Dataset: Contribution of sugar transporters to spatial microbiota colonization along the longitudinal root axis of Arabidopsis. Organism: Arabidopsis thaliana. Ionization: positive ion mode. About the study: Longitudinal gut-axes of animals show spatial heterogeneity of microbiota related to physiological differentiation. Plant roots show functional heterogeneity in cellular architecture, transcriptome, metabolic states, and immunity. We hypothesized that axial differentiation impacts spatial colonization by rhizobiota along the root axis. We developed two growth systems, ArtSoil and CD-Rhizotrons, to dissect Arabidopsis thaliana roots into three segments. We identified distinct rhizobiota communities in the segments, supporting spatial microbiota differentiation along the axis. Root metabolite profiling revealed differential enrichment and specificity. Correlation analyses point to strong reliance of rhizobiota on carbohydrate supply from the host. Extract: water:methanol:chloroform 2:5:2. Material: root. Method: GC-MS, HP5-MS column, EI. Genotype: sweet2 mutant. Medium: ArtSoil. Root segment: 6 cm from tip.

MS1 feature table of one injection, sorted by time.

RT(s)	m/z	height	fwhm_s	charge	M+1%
1317	259.1	3.4e3	2	1	27
1317	251.0	3.3e3	2	-	-
1317	162.0	3.2e3	2	-	-
1317	306.1	2.7e3	2	-	-
1317	391.1	2.6e3	2	1	39
1317	317.1	2.5e3	2	-	-
1317	210.0	2.4e3	4	-	-
1317	301.1	2.2e3	2	1	35
1317	199.0	2.1e3	2	1	23
1317	128.1	1.7e3	2	-	-
1317	181.0	2.1e3	2	-	-
1319	230.1	7.4e3	2	-	-
1319	433.2	6.4e3	2	1	45
1319	293.1	3.5e3	2	1	31
1320	318.1	5.9e3	2	-	-
1320	306.1	3.0e3	2	-	-
1320	307.1	1.7e3	2	-	-
1320	523.2	1.6e3	2	1	48
1320	266.0	1.6e3	3	-	-
1329	129.0	7.6e3	2	-	-
1329	271.0	4.0e3	2	-	-
1329	232.1	2.3e3	2	-	-
1329	361.2	1.2e4	2	1	33
1329	205.0	6.0e3	2	-	-
1329	169.0	5.1e3	2	-	-
1329	243.1	4.5e3	2	1	27
1329	450.2	4.3e3	2	1	42
1329	189.0	2.8e3	4	-	-
1329	319.1	2.1e3	2	-	-
1329	323.0	1.9e3	2	-	-
1329	87.0	1.8e3	5	-	-
1329	218.1	6.2e3	3	-	-
1329	339.1	6.2e3	2	1	28
1329	219.1	4.3e3	3	-	-
1329	157.0	2.4e3	3	-	-
1329	235.0	2.4e3	2	-	-
1329	229.0	1.9e3	2	-	-
1329	231.0	1.7e3	4	-	-
1329	369.1	1.5e4	2	1	37
1329	267.0	1.2e4	2	1	30
1329	504.1	9.6e3	2	-	-
1329	327.0	9.2e3	3	-	-
1329	415.0	7.9e3	2	1	43
1329	401.0	7.4e3	2	-	-
1329	505.1	7.1e3	2	1	34
1329	265.0	6.5e3	3	-	-
1329	325.0	5.0e3	2	1	37
1329	279.1	4.9e3	2	-	-
1329	145.0	3.3e3	2	-	-
1329	402.0	3.3e3	2	-	-
1329	399.0	3.3e3	2	1	41
1329	206.0	3.1e3	3	-	-
1329	417.0	3.0e3	2	1	33
1329	403.0	3.0e3	2	1	36
1329	266.0	2.6e3	2	-	-
1329	353.1	2.2e3	2	-	-
1329	489.1	2.3e3	2	1	48
1329	475.0	2.0e3	2	-	-
1329	413.0	1.8e3	2	-	-
1330	460.9	2.3e3	2	-	-
1330	577.2	1.9e3	2	-	-
1330	125.0	2.0e3	26	-	-
1331	315.1	4.4e3	2	1	32
1331	230.1	3.2e3	2	-	-
1331	299.0	2.6e3	3	-	-
1331	258.1	1.6e3	2	-	-
1339	156.0	1.8e3	12	-	-
1344	315.1	2.6e3	2	-	-
1352	455.4	1.6e3	2	-	-
1353	206.0	1.6e3	3	-	-
1354	156.1	1.6e3	2	-	-
1360	134.0	4.4e3	3	-	-
1361	119.0	5.9e3	3	-	-
1361	120.0	1.6e3	2	-	-
1365	264.1	6.9e3	2	-	-
1365	169.0	5.8e3	2	-	-
1365	271.1	4.8e3	2	1	30
1365	245.0	1.6e3	3	-	-
1365	361.2	1.5e4	2	1	36
1365	103.0	7.0e3	3	-	-
1365	129.0	6.8e3	3	-	-
1365	243.1	4.6e3	2	1	28
1365	189.0	2.6e3	4	-	-
1365	319.1	2.3e3	2	1	31
1365	234.0	2.3e3	2	-	-
1365	229.0	1.7e3	2	-	-
1365	232.0	3.1e3	2	-	-
1365	450.2	2.2e3	3	-	-
1365	143.0	2.0e3	4	-	-
1365	305.1	1.9e3	3	-	-
1365	203.0	1.8e3	3	-	-
1365	257.0	1.8e3	5	-	-
1365	155.0	1.7e3	6	-	-
1365	227.0	1.7e3	3	-	-
1365	204.0	4.1e3	5	-	-
1366	157.0	2.1e3	4	-	-
1368	338.0	1.6e3	1	-	-
1371	299.0	2.4e3	10	-	-
1372	326.0	1.7e3	3	-	-
1372	205.0	4.0e3	3	-	-
1372	328.0	3.2e3	6	-	-
1373	267.0	9.5e3	3	-	-
1373	339.0	2.9e3	2	1	38
1373	145.0	2.7e3	4	-	-
1373	280.1	2.5e3	2	-	-
1373	417.0	2.1e3	2	-	-
1373	266.0	1.7e3	4	-	-
1373	353.0	1.6e3	2	-	-
1373	369.1	1.3e4	2	1	34
1373	401.0	6.4e3	2	1	37
1373	415.0	6.4e3	3	1	40
1373	505.1	6.0e3	2	1	35
1373	265.0	5.4e3	3	-	-
1373	403.0	2.5e3	3	1	35
1373	206.0	2.2e3	3	-	-
1373	475.0	1.9e3	2	-	-
1373	489.1	1.8e3	2	1	50
1373	433.1	1.8e3	2	1	26
1373	460.9	1.7e3	2	1	40
1373	325.0	3.9e3	3	-	-
1373	279.0	3.5e3	2	-	-
1373	399.0	2.2e3	3	-	-
1373	211.0	1.8e3	15	1	23
1373	359.0	1.7e3	2	-	-
1373	268.0	2.9e3	3	-	-
1374	156.0	2.1e3	34	-	-
1377	125.0	1.8e3	33	-	-
1380	156.0	1.9e3	15	-	-
1383	487.2	2.3e3	5	-	-
1388	482.3	1.5e3	2	1	51
1392	297.1	7.5e3	2	1	27
1393	232.0	3.0e3	2	-	-
1399	122.0	1.7e3	3	-	-
1399	119.0	6.5e3	3	-	-
1399	163.0	4.7e3	3	-	-
1399	123.1	3.2e3	3	-	-
1399	213.1	3.1e3	2	-	-
1399	106.0	2.1e3	2	-	-
1399	108.1	2.0e3	2	-	-
1399	171.0	1.7e3	2	-	-
1399	247.1	1.7e3	2	-	-
1399	382.4	1.5e4	2	1	37
1399	95.1	7.5e3	2	-	-
1399	121.1	6.7e3	2	-	-
1399	145.1	6.7e3	2	-	-
1399	255.1	6.5e3	2	1	22
1399	109.1	5.8e3	3	-	-
1399	107.1	5.5e3	2	-	-
1399	342.2	5.4e3	3	-	-
1399	161.1	4.8e3	3	-	-
1399	130.0	4.2e3	2	-	-
1399	143.1	3.8e3	3	-	-
1399	120.0	3.4e3	2	-	-
1399	173.1	3.0e3	2	-	-
1399	146.0	2.6e3	2	-	-
1399	125.1	2.5e3	5	-	-
1399	137.0	2.5e3	4	-	-
1399	175.1	2.4e3	3	-	-
1399	151.0	1.9e3	4	-	-
1399	201.1	1.8e3	2	-	-
1399	144.0	1.6e3	2	-	-
1400	367.3	7.1e3	2	1	33
1400	81.1	7.0e3	3	-	-
1400	472.4	6.6e3	2	1	37
1400	159.1	5.3e3	2	-	-
1400	105.0	5.2e3	3	-	-
1400	93.0	4.1e3	3	-	-
1400	261.2	3.5e3	2	1	30
1400	160.0	3.5e3	2	-	-
1400	111.1	3.1e3	3	-	-
1400	203.1	2.8e3	3	-	-
1400	189.1	2.7e3	3	-	-
1400	155.0	2.2e3	4	-	-
1400	215.1	2.2e3	2	-	-
1400	169.0	1.9e3	4	-	-
1400	162.0	1.9e3	2	-	-
1400	199.0	1.7e3	2	-	-
1400	289.2	1.7e3	3	-	-
1400	229.1	1.6e3	2	-	-
1400	232.0	2.4e3	3	-	-
1400	315.1	2.3e3	4	-	-
1400	158.0	2.2e3	3	-	-
1400	157.0	2.1e3	3	-	-
1400	259.1	2.1e3	3	-	-
1400	156.0	2.0e3	13	-	-
1400	457.4	2.4e3	2	-	-
1400	132.0	1.9e3	4	-	-
1400	233.1	1.9e3	3	-	-
1400	136.0	1.7e3	4	-	-
1400	257.1	3.0e3	3	-	-
1401	258.1	2.0e3	2	-	-
1411	97.1	8.3e3	3	-	-
1411	109.1	5.7e3	3	-	-
1411	155.1	2.9e3	3	-	-
1411	171.0	2.9e3	2	-	-
1411	227.1	2.5e3	2	-	-
1411	228.1	2.3e3	2	-	-
1411	110.0	1.8e3	3	-	-
1411	94.0	1.7e3	3	-	-
1411	69.1	1.3e4	3	-	-
